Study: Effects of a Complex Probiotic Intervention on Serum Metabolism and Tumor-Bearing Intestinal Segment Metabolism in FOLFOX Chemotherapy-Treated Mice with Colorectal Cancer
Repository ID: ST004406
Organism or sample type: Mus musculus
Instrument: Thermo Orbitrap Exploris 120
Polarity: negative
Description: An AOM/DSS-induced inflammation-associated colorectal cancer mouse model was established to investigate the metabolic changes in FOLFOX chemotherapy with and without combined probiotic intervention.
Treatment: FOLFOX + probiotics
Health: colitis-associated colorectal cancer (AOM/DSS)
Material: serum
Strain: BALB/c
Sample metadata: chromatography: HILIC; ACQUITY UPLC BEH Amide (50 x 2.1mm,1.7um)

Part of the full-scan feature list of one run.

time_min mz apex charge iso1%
1.08 327.092 4.0e5 - -
1.08 891.658 3.7e5 1 60
1.08 872.688 3.4e5 - -
1.08 132.038 2.9e5 - -
1.08 433.316 2.7e5 - -
1.08 253.070 2.6e5 - -
1.08 847.625 2.3e5 - -
1.08 539.247 1.9e5 - -
1.08 377.268 1.7e5 - -
1.08 873.703 1.4e5 - -
1.08 895.644 1.3e5 - -
1.08 268.111 1.1e5 - -
1.08 947.644 1.0e5 - -
1.08 195.050 9.3e4 - -
1.08 286.988 8.9e4 - -
1.08 763.591 8.9e4 - -
1.08 171.027 7.2e4 - -
1.08 963.623 6.7e4 - -
1.09 863.625 7.8e5 1 56
1.09 212.040 4.4e5 - -
1.09 511.253 4.1e5 - -
1.09 405.284 4.0e5 1 27
1.09 239.076 3.0e5 - -
1.09 177.022 2.3e5 - -
1.09 431.300 2.2e5 - -
1.09 835.592 2.2e5 1 43
1.09 191.001 1.6e5 - -
1.09 251.058 1.6e5 - -
1.09 429.284 1.5e5 - -
1.09 802.572 1.0e5 - -
1.09 102.027 6.8e4 - -
1.10 867.656 9.8e5 1 42
1.10 135.066 2.4e5 - -
1.10 893.673 2.1e5 - -
1.10 144.967 1.8e5 - -
1.10 527.320 1.1e5 - -
1.10 594.376 1.0e5 - -
1.10 499.245 7.7e4 - -
1.10 116.035 7.1e4 - -
1.11 111.019 6.8e5 - -
1.11 325.064 6.3e5 - -
1.11 331.077 5.7e5 - -
1.11 116.972 4.3e5 - -
1.11 123.901 4.1e5 - -
1.11 341.038 2.0e5 - -
1.11 118.969 1.4e5 - -
1.11 179.996 1.4e5 - -
1.11 132.946 1.4e5 - -
1.11 223.081 1.3e5 - -
1.11 896.648 9.5e4 - -
1.11 88.004 8.5e4 - -
1.11 926.571 8.3e4 - -
1.11 144.030 8.1e4 - -
1.12 303.082 9.2e5 1 14
1.12 236.092 6.0e5 - -
1.12 301.020 3.2e5 - -
1.12 364.219 1.7e5 - -
1.12 192.958 1.6e5 - -
1.12 209.948 1.3e5 - -
1.12 160.024 1.3e5 - -
1.12 485.090 1.1e5 - -
1.12 134.047 8.8e4 - -
1.12 224.067 8.4e4 - -
1.12 184.051 5.9e4 - -
1.13 119.946 9.5e5 - -
1.13 424.196 7.0e5 1 27
1.13 605.269 6.8e5 1 27
1.13 226.011 6.7e5 - -
1.13 870.624 5.1e5 1 48
1.13 200.055 5.1e5 - -
1.13 183.006 3.3e5 - -
1.13 121.943 3.1e5 - -
1.13 228.992 3.0e5 - -
1.13 135.920 3.0e5 - -
1.13 369.227 2.9e5 - -
1.13 898.540 2.5e5 - -
1.13 452.277 2.4e5 - -
1.13 367.044 1.7e5 - -
1.13 290.142 1.4e5 - -
1.13 137.917 1.3e5 - -
1.13 300.747 1.3e5 - -
1.13 488.090 1.3e5 - -
1.13 171.888 1.2e5 - -
1.13 244.058 1.1e5 - -
1.13 114.019 1.1e5 - -
1.13 395.099 1.0e5 - -
1.13 242.789 1.0e5 - -
1.13 359.187 9.2e4 - -
1.13 261.054 8.4e4 - -
1.13 764.555 8.3e4 - -
1.13 192.050 8.3e4 - -
1.13 517.255 7.8e4 - -
1.13 153.991 6.2e4 - -
1.15 794.543 1.7e6 1 43
1.15 820.560 1.7e6 1 55
1.15 840.529 1.1e6 1 46
1.15 226.995 8.4e5 - -
1.15 867.611 8.2e5 - -
1.15 199.037 7.9e5 - -
1.15 844.558 6.8e5 - -
1.15 311.221 6.0e5 - -
1.15 397.177 5.2e5 1 23
1.15 868.559 4.8e5 1 52
1.15 577.300 4.8e5 1 38
1.15 369.059 4.2e5 - -
1.15 899.553 3.6e5 1 47
1.15 222.025 3.5e5 - -
1.15 915.524 2.8e5 - -
1.15 110.024 2.4e5 - -
1.15 768.528 2.2e5 1 49
1.15 868.467 2.2e5 - -
1.15 850.486 2.2e5 1 43
1.15 866.461 1.9e5 - -
1.15 878.517 1.8e5 1 55
1.15 125.900 1.7e5 - -
1.15 297.073 1.7e5 - -
1.15 150.886 1.7e5 - -
1.15 919.544 1.7e5 - -
1.15 166.860 1.6e5 - -
1.15 152.883 1.4e5 - -
1.15 182.949 1.4e5 - -
1.15 168.857 1.4e5 - -
1.15 897.540 1.3e5 - -
1.15 894.493 1.2e5 1 80
1.15 331.053 1.1e5 - -
1.15 405.203 1.0e5 - -
1.15 205.028 8.4e4 - -
1.15 913.514 8.2e4 - -
1.15 337.118 8.0e4 - -
1.15 529.300 7.8e4 - -
1.15 88.059 7.1e4 - -
1.16 110.898 1.8e6 - -
1.16 134.894 1.7e6 - -
1.16 816.529 7.5e5 1 47
1.16 96.922 5.2e5 - -
1.16 811.549 4.7e5 1 46
1.16 112.895 2.5e5 - -
1.16 201.034 2.4e5 - -
1.16 347.083 2.4e5 - -
1.16 739.533 1.9e5 - -
1.16 254.068 1.7e5 - -
1.16 903.567 1.6e5 - -
1.16 413.245 1.3e5 - -
1.16 398.103 1.2e5 - -
1.16 918.542 1.2e5 - -
1.16 93.511 1.1e5 - -
1.16 182.834 1.1e5 - -
1.16 182.929 1.1e5 - -
1.16 166.835 9.1e4 - -
1.16 93.735 7.8e4 - -
1.17 307.083 7.8e5 - -
1.17 146.866 2.3e5 - -
1.17 144.869 2.2e5 - -
1.17 815.583 1.3e5 - -
1.18 253.018 5.0e5 - -
1.18 135.894 2.0e5 - -
1.18 167.833 1.1e5 - -
1.18 233.024 1.0e5 - -
1.18 158.938 8.8e4 - -
1.21 208.985 2.8e5 - -
1.21 871.342 2.6e5 - -
1.21 97.965 2.1e5 - -
1.21 1053.675 1.7e5 - -
1.21 639.665 1.2e5 - -
1.22 308.072 1.2e6 1 12
1.22 144.969 3.4e5 - -
1.22 498.324 3.0e5 - -
1.22 499.654 2.7e5 - -
1.22 497.657 2.5e5 - -
1.22 515.991 2.1e5 - -
1.22 729.001 1.9e5 - -
1.22 162.842 1.8e5 - -
1.22 157.061 1.6e5 - -
1.22 1019.008 1.5e5 - -
1.22 312.225 1.3e5 - -
1.22 804.663 1.3e5 - -
1.22 345.154 1.1e5 - -
1.23 245.077 1.1e6 - -
1.23 693.333 4.1e5 - -
1.23 873.338 4.0e5 - -
1.23 783.003 4.0e5 - -
1.23 231.027 3.9e5 - -
1.23 197.972 3.8e5 - -
1.23 872.007 3.0e5 1 36
1.23 229.011 2.9e5 - -
1.23 834.675 2.6e5 - -
1.23 498.989 2.6e5 - -
1.23 983.338 2.5e5 - -
1.23 782.337 2.5e5 - -
1.23 500.320 2.3e5 - -
1.23 1051.679 2.2e5 - -
1.23 354.984 2.1e5 - -
1.23 371.075 2.1e5 - -
1.23 641.661 2.0e5 - -
1.23 208.934 2.0e5 - -
1.23 328.483 1.9e5 - -
1.23 946.673 1.9e5 - -
1.23 947.251 1.8e5 1 63
1.23 241.011 1.8e5 - -
1.23 1015.010 1.8e5 - -
1.23 1020.006 1.8e5 - -
1.23 355.983 1.7e5 - -
1.23 765.335 1.7e5 - -
1.23 821.001 1.6e5 - -
1.23 1050.348 1.6e5 - -
1.23 211.000 1.6e5 - -
1.23 409.984 1.5e5 - -
1.23 697.993 1.5e5 - -
1.23 1054.338 1.4e5 - -
1.23 303.979 1.4e5 - -
1.23 840.329 1.3e5 - -
1.23 873.668 1.1e5 - -
1.23 460.990 1.1e5 - -
1.25 836.006 7.4e5 - -
1.25 195.975 7.1e5 - -
1.25 837.337 6.9e5 1 26
1.25 148.028 6.6e5 - -
1.25 836.673 6.3e5 - -
1.25 694.665 5.3e5 - -
1.25 980.676 5.3e5 1 29
1.25 1048.017 2.9e5 - -
1.25 800.005 2.6e5 - -
1.25 926.342 2.4e5 - -
1.25 933.256 2.3e5 - -
1.25 164.839 2.2e5 - -
1.25 658.664 2.2e5 - -
1.25 212.032 2.1e5 - -
1.25 330.480 2.1e5 - -
1.25 516.657 2.0e5 - -
1.25 604.994 2.0e5 - -
1.25 150.025 1.9e5 - -
1.25 951.017 1.9e5 - -
1.25 640.330 1.9e5 - -
1.25 870.678 1.9e5 - -
1.25 286.924 1.9e5 - -
1.25 1012.014 1.8e5 1 76
1.25 678.328 1.8e5 - -
1.25 766.002 1.8e5 - -
1.25 819.670 1.7e5 - -
1.25 301.981 1.7e5 - -
1.25 781.671 1.6e5 - -
1.25 551.326 1.6e5 - -
1.25 979.012 1.6e5 - -
1.25 1026.013 1.5e5 - -
1.25 692.002 1.5e5 - -
1.25 623.994 1.4e5 - -
1.25 1024.019 1.4e5 - -
1.25 108.919 1.3e5 - -
1.25 170.022 1.2e5 - -
1.25 553.989 1.2e5 - -
1.25 305.008 1.2e5 - -
1.26 1050.014 5.8e5 - -
1.26 136.891 5.1e5 - -
1.26 695.330 4.7e5 - -
1.26 835.340 3.9e5 1 34
1.26 784.334 3.1e5 - -
1.26 92.025 3.0e5 - -
1.26 132.867 2.9e5 - -
1.26 834.009 2.8e5 - -
1.26 925.676 2.4e5 - -
1.26 800.671 2.4e5 - -
1.26 905.255 2.1e5 - -
1.26 1055.004 2.0e5 - -
1.26 112.051 2.0e5 - -
1.26 200.032 2.0e5 - -
1.26 198.953 2.0e5 - -
1.26 217.011 1.9e5 - -
1.26 500.986 1.9e5 - -
1.26 981.007 1.8e5 - -
1.26 259.021 1.8e5 - -
1.26 640.996 1.7e5 - -
1.26 553.323 1.7e5 - -
1.26 198.017 1.7e5 - -
1.26 982.338 1.6e5 3 215
1.26 356.981 1.6e5 - -
1.26 496.992 1.5e5 - -
1.26 515.325 1.4e5 - -
1.26 657.997 1.4e5 - -
1.26 150.886 1.3e5 - -
1.26 248.979 1.3e5 - -
1.26 694.996 1.3e5 - -
1.26 1033.344 1.1e5 - -
1.27 136.028 8.2e5 - -
1.27 942.012 4.2e5 - -
1.27 1049.349 3.9e5 - -
1.27 202.108 2.1e5 - -
1.27 1017.009 2.0e5 - -
1.27 803.999 1.8e5 - -
1.27 642.993 1.7e5 - -
1.27 288.921 1.7e5 - -
1.27 947.748 1.6e5 - -
1.27 327.485 1.2e5 - -
1.27 1146.763 1.2e5 - -
1.27 767.998 1.1e5 - -
1.27 294.178 9.9e4 - -
1.28 785.000 4.9e5 - -
1.28 1016.677 4.7e5 1 36
1.28 802.002 3.2e5 - -
1.28 944.674 3.1e5 - -
1.28 840.662 2.7e5 3 79
1.28 977.347 2.2e5 - -
1.28 819.004 2.1e5 - -
1.28 835.507 1.9e5 - -
1.28 462.987 1.9e5 - -
1.28 517.987 1.9e5 - -
1.28 157.027 1.8e5 - -
1.28 1036.341 1.7e5 - -
1.28 517.322 1.7e5 - -
1.28 660.660 1.6e5 - -
1.28 676.331 1.5e5 - -
1.28 799.339 1.2e5 - -
1.28 924.344 1.2e5 - -
1.28 928.761 1.1e5 - -
1.28 210.982 1.1e5 - -
1.29 838.669 6.3e5 - -
1.29 872.677 3.3e5 - -
1.29 945.341 2.6e5 - -
1.29 692.667 2.5e5 - -
1.29 552.657 2.1e5 - -
1.29 925.011 1.9e5 - -
1.29 764.669 1.7e5 - -
1.29 677.662 1.7e5 - -
1.29 942.760 1.6e5 - -
1.29 605.660 1.5e5 - -
1.29 587.327 1.5e5 - -
1.29 841.996 1.4e5 - -
1.29 941.012 1.3e5 - -
1.29 1049.514 1.1e5 - -
1.30 257.077 1.3e6 1 12
1.30 293.053 8.5e5 - -
1.30 193.978 5.4e5 - -
1.30 1053.010 3.6e5 - -
1.30 295.050 2.9e5 - -
1.30 587.993 1.7e5 - -
1.30 783.503 1.7e5 - -
1.30 623.328 1.5e5 - -
1.30 920.003 1.4e5 - -
1.30 125.990 1.3e5 - -
1.30 182.949 1.3e5 - -
1.30 606.992 1.2e5 - -
1.30 732.995 1.2e5 - -
1.30 1063.266 1.1e5 - -
1.30 984.670 8.5e4 - -
1.31 978.678 4.3e5 - -
1.31 946.254 2.6e5 - -
1.31 916.509 2.5e5 - -
1.31 551.992 1.9e5 - -
1.31 980.341 1.9e5 - -
1.31 1031.016 1.7e5 - -
1.31 820.335 1.5e5 - -
1.31 588.659 1.4e5 - -
1.31 182.003 1.3e5 - -
1.31 1030.349 1.1e5 - -
1.31 1053.508 1.1e5 - -
1.31 464.985 1.1e5 - -
1.31 624.660 1.0e5 - -
1.31 1067.261 9.4e4 - -
1.32 1104.017 1.9e5 - -
1.32 942.677 1.9e5 - -
1.32 933.754 1.6e5 - -
1.32 292.069 1.4e5 - -
1.32 870.008 1.3e5 - -
1.32 839.746 1.0e5 - -
1.33 1012.684 2.0e5 - -
1.33 323.089 1.8e5 - -
1.34 1016.011 5.3e5 - -
1.34 1051.014 4.1e5 3 136
1.34 730.999 2.4e5 - -
1.34 890.008 1.6e5 - -
1.36 944.757 2.9e5 - -
1.36 904.757 2.0e5 - -
1.37 948.003 2.5e5 - -
1.37 125.946 2.2e5 - -
1.37 928.339 2.0e5 - -
1.37 659.995 1.9e5 - -
1.37 1076.016 1.5e5 - -
1.37 1160.014 1.5e5 - -
1.37 1010.011 1.1e5 - -
1.37 515.325 1.1e5 - -
1.38 229.047 9.0e5 - -
1.38 906.253 1.8e5 - -
1.38 789.562 1.1e5 - -
1.38 821.000 8.9e4 - -
1.39 659.330 1.9e5 - -
1.39 837.671 1.4e5 - -
1.39 1025.012 1.1e5 - -
1.39 917.754 1.0e5 - -
1.39 1118.763 9.3e4 - -
1.40 231.044 2.9e5 - -
1.40 1103.517 2.0e5 - -
1.40 931.006 1.9e5 - -
1.40 1014.344 1.3e5 - -
1.41 1032.346 2.6e5 - -
1.41 941.511 2.5e5 - -
1.41 123.949 2.0e5 - -
1.41 1079.260 1.2e5 2 84
1.41 1009.265 1.2e5 - -
1.41 678.994 1.2e5 - -
1.41 1019.008 1.1e5 - -
1.41 675.665 8.9e4 - -
